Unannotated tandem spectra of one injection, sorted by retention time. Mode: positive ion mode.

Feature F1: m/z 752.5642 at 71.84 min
117.091 <999>, 115.076 <738>, 175.133 <456>, 157.122 <251>, 233.174 <163>, 108.086 <152>, 227.200 <146>, 505.334 <121>, 447.292 <117>, 679.459 <112>,
621.418 <111>, 563.376 <110>, 737.501 <101>, 389.250 <98>, 118.094 <66>, 159.138 <53>, 133.086 <50>, 116.079 <48>, 176.136 <45>

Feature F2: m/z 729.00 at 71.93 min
728.997 <999>, 726.499 <57>, 726.165 <37>, 727.462 <36>, 726.832 <27>, 175.133 <26>, 699.475 <23>, 447.292 <19>, 699.976 <19>, 505.334 <18>,
563.376 <16>, 389.250 <16>, 679.460 <16>, 621.418 <15>, 706.481 <14>, 727.170 <13>, 233.174 <13>, 706.149 <11>, 622.421 <11>, 564.380 <10>,
706.818 <10>, 157.122 <9>, 700.478 <9>, 680.463 <9>, 448.296 <9>, 506.338 <8>, 390.253 <6>, 331.208 <6>

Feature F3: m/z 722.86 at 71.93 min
679.459 <999>, 175.133 <932>, 447.292 <924>, 621.418 <882>, 563.376 <816>, 505.334 <776>, 389.250 <729>, 467.308 <710>, 438.287 <693>, 496.329 <683>,
525.350 <608>, 409.266 <556>, 554.371 <548>, 583.392 <534>, 233.174 <449>, 680.463 <420>, 380.245 <406>, 612.413 <397>, 641.433 <386>, 525.851 <386>,
157.122 <383>, 467.810 <352>, 496.831 <323>, 438.789 <316>, 670.454 <305>, 622.422 <302>, 554.872 <297>

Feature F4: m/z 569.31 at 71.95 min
569.314 <999>, 422.803 <710>, 377.805 <155>, 423.804 <152>, 227.200 <95>, 420.808 <82>, 395.816 <81>, 485.811 <73>, 333.816 <46>, 467.799 <45>,
404.792 <45>, 364.797 <43>, 354.813 <41>, 336.803 <40>, 175.133 <38>, 426.828 <36>, 382.807 <29>, 440.814 <29>, 427.828 <28>

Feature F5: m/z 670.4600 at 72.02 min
670.455 <999>, 227.200 <90>, 668.122 <83>, 667.787 <66>, 668.456 <42>, 447.292 <27>, 389.251 <25>, 175.133 <23>, 505.334 <21>, 563.377 <20>,
668.790 <19>, 621.418 <17>, 233.175 <13>, 613.341 <12>, 641.434 <12>, 648.776 <11>, 641.937 <10>, 506.337 <10>, 648.436 <9>, 157.122 <9>,
448.297 <8>, 331.209 <8>, 622.420 <8>, 564.382 <8>, 313.199 <7>, 648.103 <7>, 619.403 <5>, 603.405 <5>, 667.451 <5>, 642.437 <5>,
390.254 <5>

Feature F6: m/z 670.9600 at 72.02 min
670.956 <999>, 227.200 <186>, 175.133 <45>, 668.456 <36>, 447.292 <24>, 505.334 <23>, 563.375 <22>, 389.251 <22>, 621.418 <22>, 668.790 <21>,
233.174 <21>, 157.122 <19>, 641.433 <17>, 613.339 <15>, 668.125 <15>, 149.023 <15>, 564.377 <11>, 448.297 <10>, 622.422 <10>, 506.338 <10>,
228.203 <10>, 641.932 <10>, 283.262 <9>, 648.437 <9>, 390.254 <8>

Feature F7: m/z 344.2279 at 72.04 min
89.060 <999>, 98.985 <477>, 133.086 <373>, 174.992 <69>, 90.064 <53>

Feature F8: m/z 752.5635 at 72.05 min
117.091 <999>, 115.076 <699>, 175.133 <450>, 157.122 <218>, 108.086 <173>, 233.174 <162>, 227.200 <155>, 447.292 <148>, 505.334 <146>, 621.418 <132>,
563.376 <131>, 679.459 <130>, 389.251 <120>, 737.502 <118>, 133.086 <67>, 159.138 <56>, 118.095 <53>, 331.209 <45>, 176.136 <43>

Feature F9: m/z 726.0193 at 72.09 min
117.091 <999>, 447.292 <586>, 115.076 <546>, 389.250 <505>, 505.334 <491>, 563.376 <479>, 621.418 <454>, 679.460 <440>, 175.133 <376>, 331.208 <181>,
157.122 <179>, 622.421 <171>, 680.462 <163>, 699.474 <156>, 448.296 <155>, 313.198 <153>, 233.174 <142>, 564.380 <136>, 506.338 <134>, 390.253 <127>,
149.023 <119>, 467.308 <118>, 438.286 <116>, 496.330 <115>, 371.240 <110>, 724.494 <105>, 525.351 <102>, 409.266 <99>

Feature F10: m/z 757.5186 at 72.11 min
757.517 <999>, 117.091 <52>, 447.292 <34>, 505.334 <31>, 621.418 <29>, 389.250 <28>, 563.376 <28>, 115.076 <27>, 679.460 <24>, 737.501 <24>,
728.998 <23>, 728.496 <23>, 175.133 <23>, 680.463 <13>, 729.498 <13>, 622.419 <12>, 738.506 <12>, 506.340 <12>, 331.208 <10>, 564.379 <10>,
157.122 <9>, 448.296 <9>, 233.174 <7>, 390.254 <7>, 313.199 <7>, 108.086 <6>, 487.324 <6>, 371.239 <5>

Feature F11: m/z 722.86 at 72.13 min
175.133 <999>, 233.174 <476>, 157.122 <391>, 679.460 <342>, 621.418 <330>, 505.334 <295>, 495.264 <289>, 447.292 <286>, 389.250 <235>, 563.376 <211>,
184.073 <208>, 551.327 <135>, 467.306 <124>, 438.286 <119>, 680.463 <113>, 622.423 <108>, 409.264 <106>, 496.329 <101>, 176.136 <97>, 612.412 <97>,
291.216 <97>, 554.368 <95>, 525.348 <94>, 583.392 <91>, 380.244 <83>, 670.453 <83>, 496.265 <83>, 506.338 <83>, 159.138 <81>, 227.200 <78>,
641.934 <78>, 438.788 <76>, 448.296 <72>, 331.208 <70>, 149.023 <68>

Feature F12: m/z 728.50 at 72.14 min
728.496 <999>, 726.164 <76>, 725.829 <65>, 447.293 <46>, 726.497 <45>, 505.334 <40>, 621.418 <39>, 175.133 <39>, 563.376 <37>, 389.251 <36>,
679.461 <29>, 726.833 <24>, 233.174 <20>, 699.474 <16>, 564.382 <16>, 448.296 <16>, 157.122 <15>, 699.980 <14>, 506.335 <13>, 622.420 <13>,
680.461 <12>, 331.208 <11>, 390.254 <9>, 371.240 <9>, 561.362 <9>, 313.199 <8>, 677.443 <7>, 623.423 <7>

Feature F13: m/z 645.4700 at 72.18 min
447.292 <999>, 642.938 <986>, 621.419 <749>, 389.250 <720>, 505.334 <709>, 563.375 <620>, 175.133 <587>, 438.287 <481>, 467.309 <443>, 643.434 <437>,
409.266 <417>, 380.246 <384>, 233.175 <338>, 413.266 <297>, 622.422 <281>, 525.351 <260>, 313.198 <253>, 496.831 <235>, 496.327 <229>, 253.141 <218>,
564.378 <216>, 409.767 <212>, 448.296 <207>, 157.122 <193>, 612.417 <183>, 467.807 <175>, 583.391 <175>, 554.369 <174>, 371.241 <172>, 603.410 <167>

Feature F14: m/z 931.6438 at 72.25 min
931.643 <999>, 795.544 <84>, 175.133 <78>, 679.461 <66>, 796.545 <65>, 737.503 <62>, 903.131 <61>, 853.581 <56>, 621.416 <50>, 505.334 <33>,
854.588 <33>, 911.622 <31>, 447.292 <31>, 157.122 <30>, 563.377 <25>, 506.335 <23>, 622.421 <23>, 680.457 <21>, 390.251 <20>, 903.625 <19>,
564.380 <17>, 448.295 <16>, 609.055 <16>, 403.955 <14>, 276.303 <13>, 149.023 <13>, 130.159 <13>, 206.891 <12>, 133.086 <9>

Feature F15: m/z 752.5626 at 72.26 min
117.091 <999>, 115.076 <653>, 175.133 <427>, 108.086 <185>, 157.122 <170>, 233.174 <154>, 227.200 <82>, 133.086 <58>, 118.095 <56>, 563.373 <50>,
447.290 <44>, 389.250 <41>, 176.136 <41>

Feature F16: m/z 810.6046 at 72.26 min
117.091 <999>, 115.076 <727>, 175.133 <568>, 679.458 <305>, 157.122 <294>, 563.375 <281>, 737.503 <265>, 621.416 <254>, 447.292 <240>, 505.333 <240>,
795.541 <238>, 233.174 <199>, 389.250 <170>, 150.112 <139>, 786.540 <134>, 331.209 <95>, 670.452 <84>, 313.197 <71>, 670.956 <68>, 783.875 <67>,
728.996 <66>, 176.136 <65>, 641.430 <65>, 699.477 <64>, 496.328 <61>, 133.086 <61>, 757.516 <60>, 787.044 <59>, 603.408 <59>, 783.534 <57>,
118.094 <55>, 429.281 <52>, 612.413 <52>, 583.891 <52>, 583.396 <50>

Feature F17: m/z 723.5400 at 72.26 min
175.133 <999>, 447.292 <933>, 679.460 <930>, 621.418 <903>, 505.334 <854>, 563.376 <821>, 389.250 <711>, 721.475 <623>, 233.174 <578>, 157.122 <469>,
467.308 <410>, 496.328 <408>, 525.350 <401>, 409.266 <364>, 438.286 <356>, 680.463 <303>, 554.371 <271>, 583.391 <253>, 331.208 <244>, 496.831 <232>,
380.244 <230>, 495.265 <225>, 313.197 <223>, 467.811 <216>, 525.853 <204>, 612.413 <197>, 622.422 <195>, 438.791 <189>

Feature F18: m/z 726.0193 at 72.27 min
117.091 <999>, 447.292 <614>, 115.076 <553>, 505.334 <496>, 389.250 <464>, 621.417 <447>, 563.376 <436>, 679.460 <425>, 175.133 <332>, 724.496 <203>,
157.122 <198>, 680.465 <167>, 448.295 <166>, 699.475 <166>, 506.338 <160>, 313.198 <156>, 331.208 <156>, 622.422 <153>, 724.247 <149>, 564.380 <148>,
233.175 <121>, 525.351 <121>, 390.254 <118>, 467.308 <117>, 371.240 <112>, 409.266 <108>, 723.995 <107>

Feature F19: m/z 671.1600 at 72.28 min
227.200 <999>, 668.457 <201>, 175.133 <154>, 613.339 <152>, 668.792 <134>, 641.434 <127>, 228.204 <99>, 648.440 <97>, 641.936 <97>, 447.292 <84>,
505.333 <83>, 648.106 <80>, 233.175 <73>, 563.376 <71>, 389.250 <70>, 648.775 <66>, 157.122 <63>, 621.417 <63>, 669.125 <62>, 149.023 <54>

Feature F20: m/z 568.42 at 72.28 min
422.803 <999>, 377.805 <223>, 425.827 <174>, 420.808 <161>, 227.200 <125>, 407.817 <121>, 485.812 <117>, 395.816 <111>, 426.827 <98>, 404.791 <91>,
467.800 <90>, 423.803 <86>, 481.816 <72>, 333.815 <67>, 408.818 <60>, 336.803 <56>, 364.797 <56>, 175.133 <48>, 354.813 <47>, 482.816 <46>,
483.817 <42>, 427.829 <42>, 440.812 <42>, 443.839 <40>

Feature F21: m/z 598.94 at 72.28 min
175.133 <999>, 157.122 <509>, 233.174 <349>, 563.376 <281>, 149.023 <276>, 505.334 <261>, 447.292 <256>, 597.298 <238>, 255.232 <221>, 313.273 <213>,
389.250 <211>, 327.289 <175>, 425.828 <171>, 227.200 <169>, 413.266 <159>, 133.086 <147>, 596.382 <129>, 481.817 <105>, 176.136 <95>, 454.829 <94>,
130.159 <91>, 407.816 <90>, 443.836 <88>, 436.818 <87>, 325.273 <81>, 331.210 <79>, 159.138 <78>, 565.519 <78>, 341.305 <78>, 564.380 <76>,
291.217 <75>, 426.824 <74>, 313.198 <68>, 481.264 <68>, 257.246 <66>, 597.393 <65>

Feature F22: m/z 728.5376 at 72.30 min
726.499 <999>, 726.165 <928>, 726.833 <496>, 175.133 <428>, 505.334 <362>, 699.975 <361>, 699.475 <359>, 447.292 <358>, 389.250 <349>, 621.418 <284>,
563.376 <263>, 679.461 <256>, 233.174 <244>, 706.816 <207>, 700.476 <206>, 706.149 <197>, 680.464 <187>, 706.482 <179>, 157.122 <174>, 622.422 <164>,
506.337 <161>, 564.380 <138>, 448.297 <133>, 331.208 <120>, 707.156 <102>, 390.254 <96>

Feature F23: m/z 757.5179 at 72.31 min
757.517 <999>, 117.091 <78>, 115.076 <50>, 447.292 <44>, 563.376 <41>, 621.417 <35>, 505.334 <34>, 389.251 <34>, 737.501 <34>, 679.460 <34>,
175.133 <32>, 738.506 <17>, 157.122 <16>, 564.380 <16>, 680.462 <15>, 233.175 <15>, 622.420 <15>, 728.996 <14>, 448.294 <13>, 728.497 <12>,
506.337 <11>, 313.198 <9>, 331.210 <9>, 184.073 <8>, 390.254 <8>, 371.239 <7>, 677.442 <7>, 108.086 <7>, 619.400 <7>, 503.322 <6>,
561.359 <6>

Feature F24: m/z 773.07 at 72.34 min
175.133 <999>, 771.485 <992>, 233.174 <497>, 383.204 <347>, 737.501 <292>, 621.417 <287>, 563.375 <265>, 679.459 <258>, 505.334 <244>, 447.293 <235>,
413.265 <229>, 389.250 <150>, 176.136 <98>, 291.216 <97>, 744.841 <94>, 728.499 <87>, 738.510 <72>, 313.198 <71>, 309.225 <69>, 680.465 <68>,
234.178 <61>, 414.268 <61>, 384.206 <60>, 745.181 <58>, 251.184 <58>, 383.313 <56>, 184.073 <55>, 173.118 <54>, 728.994 <54>, 564.378 <53>,
619.399 <51>, 735.490 <49>

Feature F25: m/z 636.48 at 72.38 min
175.133 <999>, 634.423 <615>, 157.122 <429>, 233.174 <421>, 505.334 <395>, 447.292 <379>, 563.376 <367>, 389.250 <353>, 621.417 <322>, 569.314 <261>,
133.086 <183>, 149.023 <134>, 331.209 <123>, 554.369 <121>, 283.262 <118>, 413.266 <106>, 313.198 <100>, 496.329 <97>, 622.423 <95>, 525.352 <91>,
583.394 <91>, 371.240 <90>, 311.292 <88>, 291.212 <88>, 176.136 <85>, 467.307 <84>, 159.138 <84>, 438.288 <80>, 487.325 <78>, 367.269 <75>,
561.358 <75>

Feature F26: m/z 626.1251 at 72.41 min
227.200 <999>, 569.314 <305>, 447.292 <208>, 389.250 <191>, 621.419 <183>, 505.334 <159>, 563.376 <142>, 438.287 <140>, 481.818 <140>, 175.133 <134>,
409.265 <133>, 467.308 <121>, 380.245 <109>, 496.329 <95>, 425.826 <94>, 149.023 <91>, 623.425 <83>, 525.351 <82>, 467.808 <75>, 570.319 <74>,
583.392 <72>, 407.816 <71>, 622.420 <70>, 438.790 <66>, 496.832 <62>, 331.208 <62>, 233.174 <61>, 313.198 <61>, 448.295 <57>, 482.817 <54>,
429.279 <54>, 420.808 <53>, 554.372 <52>

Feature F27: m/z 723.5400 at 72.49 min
175.133 <999>, 447.292 <696>, 621.418 <648>, 505.333 <603>, 679.460 <586>, 389.250 <577>, 563.376 <572>, 233.175 <469>, 157.122 <414>, 721.474 <364>,
554.370 <281>, 525.350 <258>, 467.308 <241>, 438.287 <224>, 496.329 <222>, 409.265 <221>, 680.461 <188>, 331.208 <167>, 583.389 <158>, 525.854 <153>,
612.413 <153>, 371.239 <150>, 313.198 <146>, 506.336 <138>, 380.245 <131>, 583.893 <130>, 438.788 <129>, 622.419 <128>, 495.263 <125>

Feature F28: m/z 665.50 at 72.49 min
495.265 <999>, 175.133 <931>, 447.292 <792>, 505.334 <655>, 563.376 <622>, 389.251 <560>, 621.418 <556>, 439.203 <449>, 157.122 <424>, 496.267 <423>,
663.457 <372>, 359.028 <359>, 233.174 <348>, 438.286 <233>, 331.209 <212>, 525.350 <198>, 409.266 <185>, 496.330 <182>, 313.198 <169>, 440.207 <166>,
551.329 <157>, 467.307 <154>, 227.200 <142>, 371.239 <141>, 429.283 <133>, 496.831 <129>, 554.371 <127>, 622.422 <123>, 564.381 <118>, 603.409 <117>,
380.246 <116>

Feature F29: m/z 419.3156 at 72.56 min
149.023 <999>, 71.086 <681>, 85.102 <383>, 57.071 <365>, 150.027 <81>, 89.060 <56>, 417.250 <44>

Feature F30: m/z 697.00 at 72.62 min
447.292 <999>, 505.334 <911>, 389.251 <830>, 621.418 <809>, 175.133 <749>, 563.376 <739>, 679.459 <641>, 233.174 <354>, 331.209 <299>, 157.122 <282>,
564.381 <278>, 448.296 <263>, 506.339 <254>, 680.462 <245>, 313.198 <244>, 622.422 <240>, 390.254 <192>, 371.239 <178>, 695.476 <171>, 487.325 <157>,
503.320 <155>, 429.281 <150>, 311.293 <142>, 561.360 <140>, 619.402 <136>, 603.408 <132>, 670.453 <132>, 695.225 <129>, 255.156 <114>, 677.442 <113>,
545.364 <108>, 227.200 <98>, 445.276 <97>, 661.450 <95>

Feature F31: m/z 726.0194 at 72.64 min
117.091 <999>, 115.076 <588>, 447.292 <489>, 505.334 <396>, 621.417 <365>, 563.376 <364>, 389.250 <358>, 175.133 <351>, 679.459 <313>, 724.248 <164>,
724.493 <156>, 157.122 <155>, 622.422 <140>, 313.198 <133>, 680.462 <132>, 331.209 <129>, 448.294 <126>, 233.174 <124>, 506.338 <123>, 706.481 <123>,
564.379 <110>, 108.086 <110>, 467.307 <95>, 706.814 <92>, 723.997 <92>, 371.241 <90>, 699.473 <90>, 438.288 <88>, 390.253 <82>

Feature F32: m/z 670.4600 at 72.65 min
670.454 <999>, 227.200 <212>, 668.122 <77>, 175.133 <58>, 447.292 <42>, 667.788 <41>, 563.376 <39>, 505.334 <37>, 668.454 <35>, 389.250 <30>,
621.418 <29>, 233.174 <25>, 157.122 <23>, 668.791 <18>, 331.207 <13>, 299.061 <13>, 283.263 <13>, 285.009 <13>, 564.382 <12>, 448.296 <12>,
313.197 <12>, 506.341 <12>, 149.023 <11>, 622.418 <10>, 371.240 <10>, 311.293 <10>, 359.028 <9>, 360.028 <9>, 429.281 <9>

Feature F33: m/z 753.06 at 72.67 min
447.292 <999>, 175.133 <990>, 679.459 <878>, 563.377 <877>, 505.334 <874>, 621.418 <855>, 737.502 <849>, 389.250 <741>, 233.174 <486>, 157.122 <390>,
751.510 <327>, 728.495 <313>, 331.208 <239>, 313.198 <226>, 725.830 <207>, 738.507 <184>, 371.239 <184>, 728.994 <166>, 227.201 <161>, 670.456 <160>,
677.445 <154>, 699.476 <152>, 545.365 <146>, 612.412 <145>, 738.755 <143>, 680.462 <141>, 603.407 <138>, 583.394 <127>

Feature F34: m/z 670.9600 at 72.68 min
670.956 <999>, 227.200 <178>, 175.133 <42>, 668.457 <37>, 641.431 <21>, 447.292 <21>, 233.174 <19>, 668.788 <18>, 157.122 <18>, 613.339 <18>,
389.250 <17>, 621.415 <16>, 149.023 <16>, 505.336 <15>, 563.374 <15>, 668.121 <13>, 641.935 <12>, 506.336 <11>, 228.204 <11>, 283.263 <10>,
648.441 <10>, 448.296 <10>, 564.379 <8>, 648.103 <8>, 669.125 <7>, 622.416 <7>

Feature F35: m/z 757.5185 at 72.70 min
757.517 <999>, 117.091 <113>, 115.076 <75>, 175.133 <55>, 447.293 <49>, 505.333 <45>, 563.375 <44>, 621.418 <42>, 679.459 <40>, 389.250 <36>,
737.501 <33>, 728.496 <26>, 233.175 <22>, 157.122 <22>, 680.462 <21>, 728.997 <21>, 564.378 <20>, 738.503 <18>, 331.210 <15>, 108.086 <15>,
448.296 <14>, 729.496 <14>, 506.336 <13>, 313.198 <13>, 622.417 <12>, 390.253 <11>, 149.023 <9>, 719.489 <8>, 184.073 <7>, 118.094 <7>,
619.404 <7>, 677.442 <7>

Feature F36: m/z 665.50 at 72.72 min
447.292 <999>, 505.334 <859>, 389.250 <741>, 563.376 <703>, 621.417 <703>, 175.133 <558>, 495.264 <525>, 663.459 <428>, 467.308 <318>, 359.028 <288>,
233.174 <287>, 438.286 <279>, 409.266 <271>, 157.122 <261>, 380.245 <250>, 313.197 <247>, 331.209 <242>, 496.330 <242>, 525.350 <238>, 439.203 <232>,
583.389 <228>, 496.266 <227>, 554.371 <200>, 622.420 <187>, 496.832 <184>, 371.241 <178>, 429.281 <166>, 438.790 <163>

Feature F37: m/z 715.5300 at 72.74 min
227.200 <999>, 175.133 <963>, 233.175 <516>, 157.122 <450>, 679.459 <334>, 447.292 <332>, 621.418 <318>, 505.334 <310>, 563.377 <286>, 389.251 <230>,
228.204 <121>, 291.217 <110>, 680.462 <109>, 564.380 <85>, 159.138 <85>, 622.416 <83>, 176.136 <82>, 331.210 <78>, 234.178 <72>, 429.282 <70>,
251.185 <65>, 506.337 <61>, 309.226 <59>, 713.515 <54>, 448.295 <53>, 487.322 <53>, 367.269 <51>, 313.197 <51>, 241.142 <49>, 561.362 <47>,
371.240 <46>, 197.116 <46>, 425.311 <46>, 677.443 <45>

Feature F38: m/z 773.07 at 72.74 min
175.133 <999>, 771.487 <813>, 233.175 <455>, 383.204 <279>, 679.460 <257>, 505.334 <256>, 737.500 <250>, 563.376 <241>, 621.419 <220>, 413.266 <210>,
447.293 <205>, 389.250 <148>, 184.074 <145>, 291.216 <113>, 176.136 <86>, 728.500 <80>, 745.169 <79>, 301.141 <77>, 384.208 <75>, 738.502 <73>,
429.281 <68>, 744.843 <67>, 309.228 <66>, 622.420 <66>, 383.312 <63>, 414.270 <62>, 745.508 <62>, 331.208 <62>, 680.464 <61>, 728.996 <60>,
234.178 <60>, 603.409 <58>

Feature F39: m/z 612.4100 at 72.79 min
612.413 <999>, 610.080 <51>, 227.200 <32>, 609.746 <32>, 175.133 <20>, 610.415 <19>, 447.292 <19>, 389.250 <14>, 563.374 <11>, 583.391 <10>,
285.009 <10>, 505.333 <9>, 233.175 <9>, 313.272 <9>, 133.086 <8>, 157.122 <8>, 355.069 <8>, 583.892 <8>, 579.531 <7>, 590.395 <7>,
610.752 <7>, 341.305 <6>

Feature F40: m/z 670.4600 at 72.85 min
670.455 <999>, 227.200 <117>, 668.122 <80>, 667.788 <64>, 668.456 <43>, 175.133 <41>, 447.292 <36>, 563.376 <35>, 505.334 <33>, 389.250 <33>,
621.419 <31>, 233.175 <19>, 668.790 <19>, 157.122 <18>, 331.208 <14>, 448.297 <13>, 641.433 <13>, 506.337 <12>, 622.423 <12>, 149.023 <11>,
313.199 <11>, 564.382 <11>, 355.069 <9>, 285.009 <9>, 359.028 <9>, 613.341 <9>, 283.263 <8>, 390.254 <8>, 360.028 <8>, 311.293 <8>,
667.459 <7>, 299.061 <7>

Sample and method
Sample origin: Theonella swinhoei
Instrument: Q Exactive
Preparation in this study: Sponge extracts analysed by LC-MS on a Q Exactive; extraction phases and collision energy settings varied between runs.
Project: Theonella swinhoei (white chemotype)
